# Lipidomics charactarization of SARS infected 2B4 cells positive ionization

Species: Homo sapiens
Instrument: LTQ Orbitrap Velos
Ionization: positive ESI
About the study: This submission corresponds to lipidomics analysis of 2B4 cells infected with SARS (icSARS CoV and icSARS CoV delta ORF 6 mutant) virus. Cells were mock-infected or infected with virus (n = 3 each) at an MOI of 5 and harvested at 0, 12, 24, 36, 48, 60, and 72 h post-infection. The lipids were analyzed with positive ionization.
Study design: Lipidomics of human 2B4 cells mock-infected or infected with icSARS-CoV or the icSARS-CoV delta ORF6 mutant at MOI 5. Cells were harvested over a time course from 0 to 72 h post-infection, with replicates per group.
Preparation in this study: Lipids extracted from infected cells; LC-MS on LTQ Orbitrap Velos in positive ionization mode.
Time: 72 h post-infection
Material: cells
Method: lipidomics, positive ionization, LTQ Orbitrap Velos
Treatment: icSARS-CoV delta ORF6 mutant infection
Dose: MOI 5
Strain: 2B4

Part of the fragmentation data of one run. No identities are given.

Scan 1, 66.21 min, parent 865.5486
peak_mz	Height %
339.940	11
473.482	62
491.489	100
848.346	12

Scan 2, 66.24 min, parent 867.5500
peak_mz	Height %
305.356	2
339.946	11
340.981	4
342.017	9
377.460	2
473.482	49
474.496	30
475.502	64
491.510	75
492.536	51
493.505	100
585.533	4
782.669	34
807.684	11
808.665	25
849.234	5
850.441	29

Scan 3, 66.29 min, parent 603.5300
peak_mz	Height %
135.027	7
137.063	2
149.070	5
163.101	5
165.203	3
191.161	3
247.209	15
263.154	6
265.196	72
266.202	4
267.284	4
319.258	9
321.235	16
323.288	2
339.293	9
341.295	22
347.321	3
529.491	13
547.509	6
585.505	7
586.430	4
603.536	100

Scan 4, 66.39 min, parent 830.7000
peak_mz	Height %
184.023	100
184.854	4
546.639	3
547.619	3
548.533	9
549.602	3
573.543	10
574.508	9
575.544	8
576.581	8
601.544	14
602.531	13
631.579	3
645.635	4
647.693	2
668.695	9
689.686	49
705.603	3
771.556	7
772.528	3
811.756	6
812.710	12

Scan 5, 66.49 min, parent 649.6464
peak_mz	Height %
127.141	10
141.089	22
155.160	34
169.127	40
183.164	38
197.149	33
211.171	31
221.246	11
225.201	38
239.271	54
253.237	43
257.219	18
267.280	34
295.354	13
297.246	62
337.301	69
339.296	10
375.385	100
393.425	97
593.481	22
631.649	60
632.709	29

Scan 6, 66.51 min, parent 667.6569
peak_mz	Height %
199.091	7
203.157	4
283.219	15
295.720	6
309.359	7
310.299	11
311.308	10
313.327	4
457.778	4
474.099	5
537.407	7
543.554	53
544.537	49
546.792	9
555.489	4
610.635	10
611.425	44
622.313	6
631.776	4
649.574	100
650.425	13
659.069	43

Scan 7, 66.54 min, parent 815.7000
peak_mz	Height %
183.995	100
185.066	4
629.713	2
630.573	21
653.681	3
674.686	3
756.553	5
757.588	10
797.767	23
798.646	2
799.718	4
815.694	7

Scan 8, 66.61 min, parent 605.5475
peak_mz	Height %
135.006	3
137.017	3
149.048	3
151.042	3
153.038	1
163.078	2
165.107	2
247.169	9
249.187	4
265.188	43
266.194	5
267.202	17
268.196	1
293.294	1
321.254	11
323.261	2
325.319	1
341.332	6
531.520	8
549.531	3
587.537	4
605.556	100

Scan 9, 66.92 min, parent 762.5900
peak_mz	Height %
184.002	100
185.022	25
185.989	10
378.296	4
577.526	35
621.607	5
744.738	3

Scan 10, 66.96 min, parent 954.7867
peak_mz	Height %
287.000	1
351.300	2
352.305	1
604.610	1
605.631	1
609.533	21
611.684	1
612.673	1
625.525	8
626.542	11
627.559	1
650.566	1
671.620	16
672.533	30
673.552	2
695.529	1
697.536	15
698.606	2
937.730	13
954.797	100

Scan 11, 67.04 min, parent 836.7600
peak_mz	Height %
184.109	7
535.524	20
536.504	59
537.495	72
549.515	25
550.503	64
551.519	79
561.555	13
562.528	43
563.535	85
564.544	76
565.529	100
576.530	17
577.548	35
578.555	25
579.550	37
590.549	25
591.542	30
651.568	72
777.704	9
778.696	11
819.771	48

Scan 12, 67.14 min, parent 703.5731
peak_mz	Height %
184.055	100
339.261	3
340.265	3
364.259	13
365.251	10
685.624	18

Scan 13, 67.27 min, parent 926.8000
peak_mz	Height %
313.226	3
314.261	3
577.567	7
578.566	19
579.565	17
603.614	5
604.575	16
605.585	17
625.590	5
626.575	18
627.572	22
651.675	3
652.594	12
653.579	17
891.813	5
908.941	3
909.826	100
910.526	4

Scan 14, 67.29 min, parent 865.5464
peak_mz	Height %
340.006	9
463.299	3
473.493	67
491.502	100
509.379	5
565.637	4
566.620	6
578.647	4
583.520	8
585.627	5
592.677	5
597.594	6
609.595	10
611.624	6
729.562	3
734.635	6
780.598	5
783.648	6
806.734	23
809.785	3
847.571	8
848.557	16

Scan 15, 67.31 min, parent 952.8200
peak_mz	Height %
313.222	2
314.211	2
603.581	8
604.554	23
605.575	22
651.571	8
652.575	31
653.574	38
917.889	4
935.805	100

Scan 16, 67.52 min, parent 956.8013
peak_mz	Height %
604.740	2
609.618	6
611.569	27
612.464	1
613.653	2
614.728	1
625.500	7
626.589	16
627.567	1
651.654	2
652.628	2
654.534	1
673.550	15
674.528	27
675.524	3
676.591	1
697.612	1
699.637	8
921.824	1
938.821	3
939.838	27
956.792	100

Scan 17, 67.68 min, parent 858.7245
peak_mz	Height %
184.026	100
282.979	7
339.339	4
501.500	5
502.474	3
527.591	4
545.549	4
573.518	3
575.536	51
576.546	46
577.507	6
594.563	3
599.514	5
601.562	39
602.558	23
603.546	31
604.566	28
629.686	3
631.617	6
839.809	17
840.780	24
841.800	7

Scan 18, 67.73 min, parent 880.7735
peak_mz	Height %
184.008	2
311.199	3
535.542	68
575.607	4
576.532	3
579.540	1
597.498	36
598.518	37
599.534	10
600.609	6
604.565	2
609.556	9
621.535	5
623.535	20
624.521	9
625.554	14
626.564	15
627.601	2
821.770	9
863.797	32
880.783	100

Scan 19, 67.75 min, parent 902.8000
peak_mz	Height %
577.537	4
578.546	6
579.523	6
601.551	20
602.548	69
603.549	91
604.547	29
605.556	33
628.620	2
629.574	3
630.613	2
631.590	3
867.785	11
885.785	100
886.546	3

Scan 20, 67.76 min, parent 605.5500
peak_mz	Height %
135.032	8
137.021	4
149.150	7
151.084	6
163.098	5
165.120	6
177.152	4
247.198	22
248.154	5
249.288	8
265.206	100
266.228	28
267.228	40
321.249	25
322.244	5
323.329	5
340.321	5
341.299	11
530.648	4
531.542	25
549.345	6
587.616	6

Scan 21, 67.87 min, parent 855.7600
peak_mz	Height %
184.066	5
311.184	6
509.515	66
510.503	100
571.486	17
572.502	36
573.527	12
574.532	4
576.561	4
596.517	6
597.518	26
598.515	61
599.498	23
600.524	30
601.582	10
609.513	7
610.508	17
626.572	6
795.628	4
796.747	7
838.789	59
855.763	59

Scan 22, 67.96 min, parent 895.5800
peak_mz	Height %
340.012	10
341.015	5
342.060	5
433.498	2
501.560	46
502.580	34
503.592	62
518.960	3
519.588	63
520.575	48
521.586	100
550.542	3
612.613	9
613.556	7
625.668	3
626.618	3
635.598	5
639.602	3
810.648	2
876.873	3
877.751	7
878.599	21

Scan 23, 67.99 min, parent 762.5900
peak_mz	Height %
184.017	100
185.001	26
185.990	10
378.254	3
577.527	21
621.664	2
744.547	2

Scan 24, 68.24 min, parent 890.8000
peak_mz	Height %
576.551	6
577.564	7
589.597	24
590.558	86
591.557	100
592.602	3
603.591	13
604.584	43
605.576	51
617.582	3
618.590	6
619.596	9
855.757	4
873.818	43

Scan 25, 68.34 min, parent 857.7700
peak_mz	Height %
184.006	9
509.525	29
510.517	45
535.514	3
536.532	4
551.512	2
597.544	4
598.509	8
599.539	3
600.533	5
601.544	9
611.571	9
612.570	24
839.948	9
840.786	100

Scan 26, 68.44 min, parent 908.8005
peak_mz	Height %
184.073	100
195.169	5
220.051	6
283.018	21
300.040	6
311.235	10
461.774	6
474.372	6
489.773	7
592.838	7
645.314	6
659.087	7
837.533	7

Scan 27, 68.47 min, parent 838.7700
peak_mz	Height %
524.501	8
525.508	7
537.515	19
538.524	44
539.516	43
549.548	4
550.515	12
551.525	23
552.541	30
553.552	31
563.552	22
564.543	80
565.541	100
566.554	5
567.611	5
577.535	9
578.552	32
579.558	41
592.547	15
593.573	18
653.552	15
821.797	19

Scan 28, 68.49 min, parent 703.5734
peak_mz	Height %
184.008	100
184.776	2
339.263	3
340.254	3
364.224	13
365.239	11
685.593	18

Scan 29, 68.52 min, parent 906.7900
peak_mz	Height %
184.069	5
573.620	7
574.617	8
599.628	6
600.575	8
604.632	10
605.647	20
606.616	18
607.555	18
621.696	5
622.542	15
623.632	36
624.623	10
625.635	8
646.551	5
647.638	6
649.036	7
649.636	100
650.548	55
847.766	13
888.808	5
889.888	28

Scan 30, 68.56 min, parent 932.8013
peak_mz	Height %
287.000	22
578.002	4
599.547	24
600.623	33
603.548	5
604.541	4
605.647	4
626.581	9
627.693	4
628.601	7
631.661	5
632.709	5
647.555	11
648.591	19
649.556	100
650.555	49
673.593	9
675.561	30
676.577	57
677.527	5
796.645	4
915.747	21
